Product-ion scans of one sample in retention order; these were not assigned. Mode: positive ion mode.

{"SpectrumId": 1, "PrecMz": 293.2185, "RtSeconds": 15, "mzs": [132.9971,140.9195,141.9955,144.9557,158.0715,160.1359,161.1375,165.1082,175.1232,205.0078,206.0177,211.9734,214.9174,219.0268,225.0101,227.9518,244.1148,245.9513,249.0707,251.0217,257.9769,272.0564], "intensities": [272,255,221,200,230,999,259,225,595,221,213,213,434,370,310,476,230,310,268,225,213,276]}

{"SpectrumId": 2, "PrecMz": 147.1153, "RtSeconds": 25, "mzs": [103.0563,107.0556,107.1256,111.1039,117.0629,118.0445,120.1138,122.0011,128.9504,129.1191,130.0516,131.0513,133.0383,138.1216,145.0923,145.1378], "intensities": [305,503,140,512,305,454,305,132,322,793,652,726,264,999,446,438]}

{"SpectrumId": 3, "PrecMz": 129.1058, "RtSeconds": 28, "mzs": [76.9551,103.0583], "intensities": [955,999]}

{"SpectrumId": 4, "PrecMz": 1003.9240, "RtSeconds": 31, "mzs": [187.0615,336.9370,419.5077,425.9352,429.8539,498.9463,724.0244,774.9432,789.9890,825.9786,842.7626,866.5147,896.0568,921.9927,926.1364,938.1049,943.9938,944.0691,944.4910,944.9915,947.0001,947.2144], "intensities": [176,220,203,203,181,181,230,263,230,220,241,192,170,236,187,258,999,187,220,302,192,236]}

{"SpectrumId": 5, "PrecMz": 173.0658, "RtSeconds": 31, "mzs": [111.0850,111.1102,115.0372,132.0072,141.9551,143.0788,154.1310,155.0984,159.0763], "intensities": [823,725,725,940,960,666,999,921,784]}

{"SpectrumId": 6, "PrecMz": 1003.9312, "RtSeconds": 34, "mzs": [255.2702,255.8810,294.0931,586.8387,704.0363,749.2017,755.9654,781.8102,785.5538,799.5140,825.1204,829.8372,850.9155,870.7309,885.6503,892.5035,893.3538,922.0525,943.9908,944.1418,944.6616,944.9963], "intensities": [113,121,117,190,150,109,174,113,150,113,178,166,174,133,178,125,113,117,999,198,125,404]}

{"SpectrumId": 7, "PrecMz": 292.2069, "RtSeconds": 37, "mzs": [102.0929,118.9955,132.9740,140.1071,142.1319,144.0753,160.1337,160.1544,161.1363,161.8388,185.0204,203.0209,210.0240,221.1077,223.0352,224.1481,246.0867,257.2421,261.1634,273.2171,275.2009,277.8448], "intensities": [225,266,171,236,301,230,999,213,579,148,325,225,112,112,201,189,367,260,254,520,183,372]}

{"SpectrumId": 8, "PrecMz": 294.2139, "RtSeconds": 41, "mzs": [138.8945,141.9125,142.1221,143.1312,146.0431,156.0789,160.0189,160.1328,175.9876,189.0646,209.9896,212.9557,219.1446,221.9550,235.0475,235.7925,255.2705,268.0615,274.2258,275.2342,279.2333,292.0699], "intensities": [583,333,458,447,364,302,603,999,416,375,323,385,531,458,468,260,427,458,479,510,843,333]}

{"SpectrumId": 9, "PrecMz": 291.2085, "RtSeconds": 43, "mzs": [88.9897,114.1257,121.8914,142.1260,159.7976,160.1363,161.1462,163.9547,221.1998,227.1736,254.1528,271.2051,273.2155,273.2571,274.2185,289.1217], "intensities": [112,104,101,140,45,999,154,166,76,95,149,104,295,90,118,123]}

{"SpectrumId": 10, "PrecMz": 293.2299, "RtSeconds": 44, "mzs": [109.0891,140.1120,142.1224,143.1526,151.8863,160.1356,161.1386,162.1429,190.9325,224.0173,226.8707,232.8956,247.2027,259.2090,261.0705,273.2181,291.1084,291.2238], "intensities": [103,108,129,126,142,999,116,134,82,116,98,113,85,106,129,206,95,82]}

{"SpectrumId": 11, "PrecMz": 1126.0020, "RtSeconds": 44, "mzs": [118.0706,146.0600,147.0645,188.0753,205.0984,206.0720,209.0737,249.0583,296.0043,481.1419,565.9532,624.4257,645.7784,789.9839,890.6450,915.3708,921.9955,934.9633,940.8442,949.9056,975.3173,1017.9201], "intensities": [460,391,330,782,999,321,374,391,356,217,252,261,261,339,235,382,339,304,287,261,252,313]}

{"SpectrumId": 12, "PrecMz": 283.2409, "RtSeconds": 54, "mzs": [103.0785,130.9967,139.1502,145.9685,159.1341,163.1504,173.1612,174.9885,177.1113,187.1650,187.9690,191.1842,209.1830,216.9907,219.2153,221.0399,223.1543,229.2175,240.2717,243.2327,264.9041,267.2249], "intensities": [775,861,740,896,792,672,689,706,740,792,999,603,637,775,844,689,999,500,861,740,706,620]}

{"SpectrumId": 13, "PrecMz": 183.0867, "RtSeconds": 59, "mzs": [95.9788,97.9716,115.9633,125.0399,129.0297,141.9600,146.9946,155.0714,165.0930,168.1419,175.0913,180.1967], "intensities": [500,500,580,716,446,999,526,554,675,594,486,634]}

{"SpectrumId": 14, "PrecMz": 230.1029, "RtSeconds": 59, "mzs": [113.9663,118.0910,118.9436,121.0449,126.9608,130.0897,141.9648,158.9661,158.9912,163.9405,173.0933,183.1139,186.9583,189.1304,189.9166,189.9523,190.9711,191.8714,206.9786,211.1073,223.1188], "intensities": [293,394,545,424,394,464,373,272,394,333,484,363,999,303,222,343,333,161,212,394,61]}

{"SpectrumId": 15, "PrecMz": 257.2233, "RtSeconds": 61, "mzs": [76.0364,125.0599,172.9677,177.1642,179.0420,187.1707,198.0730,215.0781,230.2553], "intensities": [500,532,516,596,758,451,596,999,741]}

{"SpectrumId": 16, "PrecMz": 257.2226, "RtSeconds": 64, "mzs": [98.0484,120.9135,177.8616,179.9536,185.9258,198.1093,198.1317,199.0543,199.9256,214.9204,229.1573,232.9989,239.1473,240.1670,243.1831,254.9560,255.1244], "intensities": [484,575,591,515,651,666,469,606,378,560,696,666,999,621,636,636,303]}

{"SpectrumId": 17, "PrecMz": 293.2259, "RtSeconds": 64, "mzs": [94.1281,117.1082,126.9675,151.0341,160.1359,163.0056,166.0583,175.9613,199.1076,215.1101,216.1357,224.9087,238.0653,238.1452,244.0621,246.0745,247.1059,248.1077,273.0005,273.1880,273.2119,275.2310], "intensities": [133,96,125,133,999,96,151,94,101,109,161,122,133,109,122,99,104,117,117,104,143,104]}

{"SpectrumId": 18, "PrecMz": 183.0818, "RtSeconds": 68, "mzs": [97.9697,100.9364,123.0828,125.9918,133.1165,138.0961,139.9095,141.9584,142.1426,161.9733,165.0572,166.0173,181.0766,181.1355], "intensities": [387,357,408,673,591,469,418,336,183,377,397,122,999,387]}

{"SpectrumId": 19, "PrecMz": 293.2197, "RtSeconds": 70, "mzs": [112.0793,118.0511,125.0643,140.1096,155.0366,160.1361,161.0097,163.9820,211.1013,219.9879,222.9433,233.0657,235.0903,250.1397,257.9610,273.2132,291.1457], "intensities": [177,98,123,146,123,999,112,98,115,62,98,95,56,112,132,253,112]}

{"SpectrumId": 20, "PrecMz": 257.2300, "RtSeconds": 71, "mzs": [103.0805,128.9843,131.1082,167.8064,169.8127,171.1351,173.1532,180.9264,183.2006,184.0041,197.1467,216.0506,219.2211,237.2092,240.1451], "intensities": [841,508,631,596,105,666,578,456,210,578,946,999,754,596,578]}

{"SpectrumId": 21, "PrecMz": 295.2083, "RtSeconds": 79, "mzs": [117.0328,128.0640,129.9807,137.1366,142.1260,160.1354,161.1421,162.1429,167.0984,183.1011,187.1623,193.1247,205.1361,234.8768,235.1483,238.9811,257.2502,257.2711,283.0303,283.7807,293.0843,293.2422], "intensities": [101,47,95,67,307,999,287,142,132,125,155,145,189,179,108,142,216,192,128,155,95,341]}

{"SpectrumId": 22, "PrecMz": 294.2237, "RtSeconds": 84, "mzs": [76.9517,119.0217,142.1213,160.1347,160.1651,160.9492,161.1401,171.0807,177.0134,189.0182,190.9216,209.0651,233.0931,235.0538,275.0891,276.9173,291.8763], "intensities": [198,150,194,999,185,84,374,136,233,136,114,176,202,176,167,128,150]}

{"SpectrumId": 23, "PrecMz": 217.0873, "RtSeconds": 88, "mzs": [131.9757,139.0753,140.8408,146.9946,174.9887,179.9751,181.0525,181.0900,196.1982,196.9990,200.0157,215.0139], "intensities": [672,999,563,690,817,654,672,817,109,618,944,817]}

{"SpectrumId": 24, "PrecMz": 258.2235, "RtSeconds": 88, "mzs": [88.0741,172.1077,174.9966,194.0468,204.1314,213.1853,223.0416,231.8129,239.0274,239.0828,239.1628,239.1936,243.2174], "intensities": [630,369,538,507,892,461,646,492,615,538,999,953,723]}

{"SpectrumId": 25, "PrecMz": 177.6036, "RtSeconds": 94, "mzs": [89.9081,107.0743,114.9840,115.0907,119.0826,129.1156,130.1328,158.0067,158.1367,158.9661,159.0238,160.0015,176.0141], "intensities": [169,271,319,241,193,373,271,999,162,289,283,277,301]}

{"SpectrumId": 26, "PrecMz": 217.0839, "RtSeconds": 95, "mzs": [110.9782,158.0267,158.9612,184.1178,205.1249], "intensities": [535,856,821,874,999]}

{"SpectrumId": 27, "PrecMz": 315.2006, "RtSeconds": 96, "mzs": [103.0908,149.0598,202.1292,225.0074,236.0679,255.9994,256.2591,275.0002,287.1835,295.3202,297.1594,300.8412,312.9124,313.0603,313.1976], "intensities": [477,999,324,387,54,540,351,306,360,378,450,90,369,378,297]}

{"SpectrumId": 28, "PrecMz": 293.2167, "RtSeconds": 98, "mzs": [98.1017,101.0623,102.0931,139.0424,139.0612,142.1225,160.1347,161.1336,162.9676,194.1633,239.1475,246.0560,249.0616,251.9845,273.1718,273.2187,273.9123,274.2120,290.9558,291.0882,291.2306], "intensities": [169,112,152,295,64,349,999,271,173,54,149,125,102,61,169,274,129,112,115,180,169]}

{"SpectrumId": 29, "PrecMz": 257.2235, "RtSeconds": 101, "mzs": [95.0901,96.0666,103.0805,117.0976,140.8787,151.1467,154.1288,162.9168,163.0820,167.1449,192.9203,194.8849,195.0961,196.9656,199.0685,208.0709,212.0017,226.8799,238.2344,247.7632,255.2346,255.2709], "intensities": [823,451,764,862,960,568,627,607,921,940,882,745,451,725,764,764,647,999,529,823,803,843]}

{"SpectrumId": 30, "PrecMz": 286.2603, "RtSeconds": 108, "mzs": [101.0623,104.9640,123.0497,145.1236,146.9753,154.9846,157.1249,173.0409,173.1535,184.9395,193.9992,202.1970,215.1918,226.0682,232.7561,239.0028,239.1597,244.9988,247.2530,248.2520,253.1925,270.1967], "intensities": [830,694,914,694,881,542,711,627,847,576,830,948,220,559,356,762,593,491,999,762,508,982]}

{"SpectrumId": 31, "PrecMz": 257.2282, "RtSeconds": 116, "mzs": [83.9461,91.0625,111.1205,122.1637,123.1211,125.1019,159.1489,165.0083,177.0104,196.9762,209.1942,213.9613,230.7864,255.1223], "intensities": [295,671,770,737,737,999,540,344,475,377,606,540,851,655]}

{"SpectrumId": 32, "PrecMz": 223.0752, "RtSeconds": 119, "mzs": [95.0897,109.0972,123.0780,141.9633,143.0380,143.9677,155.9792,156.0612,157.9887,170.1056,174.9881,179.0580,179.1826,180.9502,180.9716,185.0445,194.1405,200.9703,201.1396,206.9465,214.1591,221.0861], "intensities": [762,711,745,694,643,779,711,948,694,914,728,813,762,745,948,846,762,762,728,728,779,999]}

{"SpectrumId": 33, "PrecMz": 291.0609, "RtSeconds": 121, "mzs": [111.0450,116.1131,123.0458,124.1134,139.0415,140.1140,147.0460,153.0580,160.1360,161.0523,163.0434,165.0604,179.0308,203.0803,205.1357,207.0783,232.1214,249.0860,268.0089,273.0772,273.2164,289.1260], "intensities": [159,150,473,123,629,144,220,126,999,153,129,150,135,120,167,138,129,147,159,167,397,126]}

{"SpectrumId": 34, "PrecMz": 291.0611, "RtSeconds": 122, "mzs": [111.0135,118.9455,123.0470,136.0804,139.0414,140.0471,140.1079,142.1218,147.0497,160.1347,161.1399,165.0559,181.0574,192.0804,208.0717,215.0600,227.0920,232.9589,255.0793,275.0818,278.9668,289.1385], "intensities": [89,103,388,95,848,128,95,142,89,999,165,219,89,83,103,95,99,105,89,99,87,132]}

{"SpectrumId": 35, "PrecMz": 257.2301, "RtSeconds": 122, "mzs": [84.0555,139.0561,142.0592,149.1322,153.1294,163.0840,183.0846,195.1038,197.0739,199.0538,199.0959,201.9080,201.9306,202.1173,219.2120,220.2089,226.7712,228.2149,236.9454,237.2181,238.0771,239.1314], "intensities": [405,797,782,536,261,507,637,434,565,753,521,753,999,782,666,811,579,391,869,767,405,463]}

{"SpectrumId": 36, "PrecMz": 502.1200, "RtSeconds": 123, "mzs": [235.0623,274.1387,285.0453,300.1883,309.0024,324.2339,325.0370,325.1016,347.0970,347.9390,385.0589,395.0291,396.2047,398.0010,416.2812,441.2979,452.9627,454.6838,470.1869,482.0229,499.1322,500.2755], "intensities": [456,701,701,543,596,456,964,841,666,578,754,561,543,508,561,684,543,736,841,999,648,561]}

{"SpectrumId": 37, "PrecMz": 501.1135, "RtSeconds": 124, "mzs": [137.0594,177.1533,194.8982,221.0453,223.0974,239.1344,244.9140,245.0417,257.1397,278.9468,341.2309,364.0336,412.0048,413.2447,415.2627,425.0765,434.1463,441.2933,459.0349,467.1153,493.4401,494.0105], "intensities": [733,799,583,533,832,816,682,616,533,699,799,999,516,599,533,566,666,866,882,816,799,516]}

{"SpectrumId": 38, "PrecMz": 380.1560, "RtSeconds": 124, "mzs": [181.0493,183.0576,199.1015,203.1455,205.0787,215.0774,216.0854,217.9028,281.0879,290.1544,291.2231,291.2978,292.2700,307.0884,317.1957,321.1704,345.0904,362.2172,376.9178], "intensities": [980,585,980,773,660,660,943,622,113,735,377,585,471,868,848,679,641,999,641]}

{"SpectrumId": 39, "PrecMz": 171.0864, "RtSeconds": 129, "mzs": [112.0116,113.0206,124.9728,125.1018,126.0942,126.9537,131.0056,132.0051,134.9476,137.0151,141.0554,144.1062,147.0497,151.0484,151.0679,153.1048,155.1205,168.9811,169.0479,169.1234], "intensities": [410,389,240,459,439,389,320,999,330,369,859,400,419,539,280,340,459,410,799,509]}

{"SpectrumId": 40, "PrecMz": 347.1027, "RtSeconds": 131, "mzs": [109.0639,125.0617,127.0439,139.0396,153.0551,154.0667,155.0783,163.0413,165.0567,176.1192,177.0579,184.8144,185.0793,186.0852,197.1157,212.0791,223.0646,279.1894,293.1414,305.0969,306.0639,306.1475], "intensities": [168,264,162,142,419,171,158,135,105,158,165,125,999,152,145,148,145,112,142,119,148,142]}

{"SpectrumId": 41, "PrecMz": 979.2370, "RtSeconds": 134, "mzs": [202.1089,295.1109,452.7343,454.0902,470.5281,485.0074,498.1549,501.1547,502.1627,502.2137,525.0778,631.0207,728.0667,762.5671,799.0075,844.2877,858.9973,900.3798,913.2092,922.0161,931.1080,958.7193], "intensities": [146,162,170,150,214,154,210,999,255,295,182,133,166,158,142,146,174,226,133,251,154,158]}

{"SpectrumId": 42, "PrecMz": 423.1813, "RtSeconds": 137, "mzs": [115.0819,144.0800,149.0253,157.0671,305.1006,313.1614,348.0170,353.0391,357.2076,363.1306,364.0565,365.0709,368.4512,380.1274,382.9843,383.0661,387.2957,391.3438,421.2248,421.3187,421.3473], "intensities": [729,745,523,95,682,222,713,999,619,841,713,729,650,936,507,698,444,587,761,507,666]}

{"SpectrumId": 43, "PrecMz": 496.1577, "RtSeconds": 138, "mzs": [115.0392,125.0596,133.0517,146.8712,155.8078,182.9177,185.0844,185.1150,186.0882,209.0845,210.0787,227.0973,281.1017,299.1129,317.1242,320.0303,336.1042,347.1215,367.0813,375.0581,401.1196,406.1209], "intensities": [175,196,167,80,86,101,999,99,95,122,91,122,192,167,113,103,89,87,86,97,99,99]}

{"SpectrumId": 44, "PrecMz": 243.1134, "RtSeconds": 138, "mzs": [116.9530,129.0700,132.1011,149.1007,162.1198,167.1032,170.9840,171.1245,174.9566,177.9594,177.9886,181.1592,183.0954,197.1307,198.1313,203.9973,207.0984,207.1403,223.0975,225.1769,241.1420], "intensities": [51,478,333,367,367,333,350,435,256,444,137,367,111,999,350,487,350,512,376,60,359]}

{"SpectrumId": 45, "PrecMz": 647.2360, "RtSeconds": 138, "mzs": [205.0930,264.0914,297.2375,321.1990,335.1564,342.1507,397.1480,420.8941,424.9578,432.1710,435.0384,438.0985,447.1876,456.1915,459.1246,476.2039,533.1014,549.2571,553.1126,586.2794,589.3236,590.3578], "intensities": [731,803,589,910,589,785,767,607,731,696,642,856,999,642,731,910,678,714,785,660,696,785]}

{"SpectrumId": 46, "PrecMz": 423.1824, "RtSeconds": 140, "mzs": [99.0458,139.0374,139.0608,139.0773,165.0620,167.0081,176.9998,192.9944,223.0737,271.0505,283.1001,291.0851,324.1803,332.1323,334.1299,339.1940,354.1281,361.2372,363.1042,364.0983,402.9590,409.2055], "intensities": [584,614,630,676,922,614,937,553,446,738,999,753,538,645,599,630,553,492,553,507,507,661]}

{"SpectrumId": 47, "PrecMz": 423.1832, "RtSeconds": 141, "mzs": [113.0228,156.9550,162.9342,181.0522,218.8381,219.1355,233.2052,236.7313,264.7905,275.7491,307.1968,318.0366,319.9985,321.2099,332.1288,339.2015,339.2345,357.1981,363.0323,384.2123,407.1283,421.2128], "intensities": [732,699,500,999,899,749,449,616,616,899,483,483,932,583,682,449,516,466,583,466,666,649]}

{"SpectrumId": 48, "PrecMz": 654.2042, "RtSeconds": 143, "mzs": [101.9663,103.0562,191.0780,203.0776,205.0418,222.0526,241.0370,250.1646,252.7648,255.0446,272.0376,273.0528,282.9161,290.0869,300.0782,340.0486,354.1470,363.0588,365.0142,530.9124,617.9596,652.2967], "intensities": [918,754,815,918,713,693,836,897,856,979,734,734,836,754,754,856,877,734,713,999,734,815]}

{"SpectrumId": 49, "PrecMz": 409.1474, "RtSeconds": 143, "mzs": [213.1094,227.0592,227.1492,234.9009,243.0276,267.1303,272.9673,279.0003,291.0672,291.2811,303.3342,308.1986,313.1476,327.2762,343.1528,364.0340,364.1896,366.1747,368.2261,383.2339,393.2043,407.0400], "intensities": [681,681,681,681,666,575,681,742,606,651,802,817,847,575,636,696,726,666,726,575,636,999]}

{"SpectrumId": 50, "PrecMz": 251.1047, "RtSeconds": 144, "mzs": [115.0542,117.9234,166.0247,174.1496,175.1226,192.9752,231.1888,232.0791,234.1086,249.0831,249.2150], "intensities": [803,910,999,749,678,928,339,642,785,625,214]}

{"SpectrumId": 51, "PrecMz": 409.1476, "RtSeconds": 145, "mzs": [164.9880,177.1297,246.0711,248.0948,255.0859,260.0840,260.9802,268.1167,271.0867,276.1360,329.1185,338.8279,341.0219,345.2572,347.1381,349.2212,355.6729,359.2545,384.3021,406.2455,407.1300,407.3854], "intensities": [552,596,477,999,507,462,492,507,537,612,552,805,686,537,626,612,641,462,656,552,477,686]}

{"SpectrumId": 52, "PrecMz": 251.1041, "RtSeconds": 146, "mzs": [147.9610,153.0951,165.0110,165.0851,171.1455,175.0515,177.0555,191.0258,205.0846,214.9960,232.0826,232.1398,249.0706,249.0925], "intensities": [564,628,113,467,838,419,628,548,757,419,999,886,903,612]}

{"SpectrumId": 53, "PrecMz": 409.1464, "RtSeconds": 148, "mzs": [106.0306,155.0091,164.9853,181.0039,199.0259,209.0820,219.2121,249.9506,266.0938,268.0808,273.2139,297.0901,318.0578,318.1217,324.2306,328.1624,332.1541,351.1835,371.1109,381.2147,382.9885,407.1965], "intensities": [478,464,436,760,549,549,731,534,450,999,394,478,464,704,619,661,731,450,436,464,506,563]}

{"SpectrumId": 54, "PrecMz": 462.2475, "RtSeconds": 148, "mzs": [133.0887,135.0079,145.0802,165.0876,189.1163,201.0946,208.0934,233.1383,250.7377,255.0223,264.9200,380.2246,389.2368,402.0409,402.9272,403.1349,418.9940,443.8864,445.2659,446.0860,446.2668,447.1457], "intensities": [341,414,325,357,455,300,333,333,398,398,309,463,317,292,317,300,317,341,999,309,609,317]}

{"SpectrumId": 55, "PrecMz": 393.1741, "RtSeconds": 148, "mzs": [125.1019,149.0309,177.0078,197.1327,205.1244,209.0791,209.1453,237.0589,239.1346,270.0850,303.1400,306.9178,308.1532,310.1405,312.1658,329.1761,344.1044,352.0828,390.1639,390.7223,391.0882,391.1984], "intensities": [838,967,548,999,629,564,532,661,580,580,709,773,693,644,725,741,870,725,596,773,596,612]}

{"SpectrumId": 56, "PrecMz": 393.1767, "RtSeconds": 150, "mzs": [149.0205,206.0573,240.9597,242.9717,261.1568,265.0916,292.0184,299.0345,303.1226,314.1271,330.0900,333.0540,336.2903,351.1498,351.1945,359.2392,360.1072,373.1798,374.1415,375.1352,391.2386,391.3517], "intensities": [903,615,634,672,749,634,999,864,615,826,884,711,730,768,903,672,634,615,768,730,653,672]}

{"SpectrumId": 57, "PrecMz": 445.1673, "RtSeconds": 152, "mzs": [123.0848,133.0901,147.0804,161.0957,162.1376,163.1070,173.1383,175.0778,177.1111,189.1081,193.1051,199.1135,212.9409,247.1321,265.1452,266.1472,267.1465,274.1554,333.1123,383.2339,384.1985,399.1693], "intensities": [86,77,65,49,50,48,48,90,75,57,52,66,49,195,999,254,62,53,56,61,57,62]}

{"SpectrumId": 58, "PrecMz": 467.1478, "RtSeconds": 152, "mzs": [98.9271,105.0351,149.0595,163.0562,164.1047,255.0859,293.8407,321.9593,339.2089,341.7056,366.0947,369.9044,375.0699,380.2246,382.3151,386.8066,391.2693,424.0724,449.1678,460.3451,465.1866,465.2339], "intensities": [612,856,999,999,938,856,693,693,734,816,877,938,714,693,979,652,816,652,673,734,530,693]}

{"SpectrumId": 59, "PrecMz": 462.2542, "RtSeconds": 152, "mzs": [112.9678,123.0451,158.8153,159.1038,167.0853,187.1458,193.0936,194.9678,196.0947,211.1155,235.1358,240.1574,247.1335,265.1421,294.9777,304.0659,336.1847,398.2356,405.0991,419.1081,445.2700,448.4174], "intensities": [270,216,221,275,232,259,216,221,281,254,211,232,254,216,216,184,302,297,232,184,999,243]}

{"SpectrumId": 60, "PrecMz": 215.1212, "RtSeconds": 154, "mzs": [97.9990,110.9759,125.0641,139.0327,144.0013,153.0630,155.1082,161.1509,171.9899,185.8251,195.0150,196.1672,198.0529,213.1616], "intensities": [976,976,818,681,908,954,908,908,885,954,976,885,613,999]}

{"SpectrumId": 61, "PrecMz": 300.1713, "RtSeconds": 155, "mzs": [121.0752,131.0535,131.1059,145.0562,149.0641,193.1355,200.0096,202.1062,204.8907,207.1357,221.2260,239.2339,240.2406,257.2449,259.0964,261.1215,262.0871,266.1132,276.2681,277.0658,284.1591,296.7609], "intensities": [779,676,764,661,837,719,631,764,719,587,719,734,573,999,719,587,734,602,631,646,690,602]}

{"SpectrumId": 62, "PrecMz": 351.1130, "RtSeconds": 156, "mzs": [175.0068,236.2876,250.8890,279.2364,281.9831,289.1150,291.0808,291.1623,298.1853,300.0989,312.1870,323.0207,346.2896,349.1616], "intensities": [872,999,128,766,893,489,893,681,702,957,553,638,681,744]}

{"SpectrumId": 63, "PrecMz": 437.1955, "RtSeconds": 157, "mzs": [198.0978,209.8654,210.1105,217.0022,223.0917,231.1555,257.0391,271.0212,288.0941,298.1406,302.1396,303.0812,312.1835,315.0520,323.0707,350.0732,357.2131,393.2517,399.0938,415.2064,434.2131,435.2213], "intensities": [999,589,589,642,874,785,678,607,803,553,785,714,732,910,856,732,714,553,767,696,732,714]}

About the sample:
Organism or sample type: Homo sapiens
Instrument: maXis
Preparation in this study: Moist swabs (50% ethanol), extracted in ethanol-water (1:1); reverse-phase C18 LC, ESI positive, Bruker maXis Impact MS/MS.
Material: skin swab
Method: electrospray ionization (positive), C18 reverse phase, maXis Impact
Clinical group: healthy
Extract: ethanol-water (1:1)
Data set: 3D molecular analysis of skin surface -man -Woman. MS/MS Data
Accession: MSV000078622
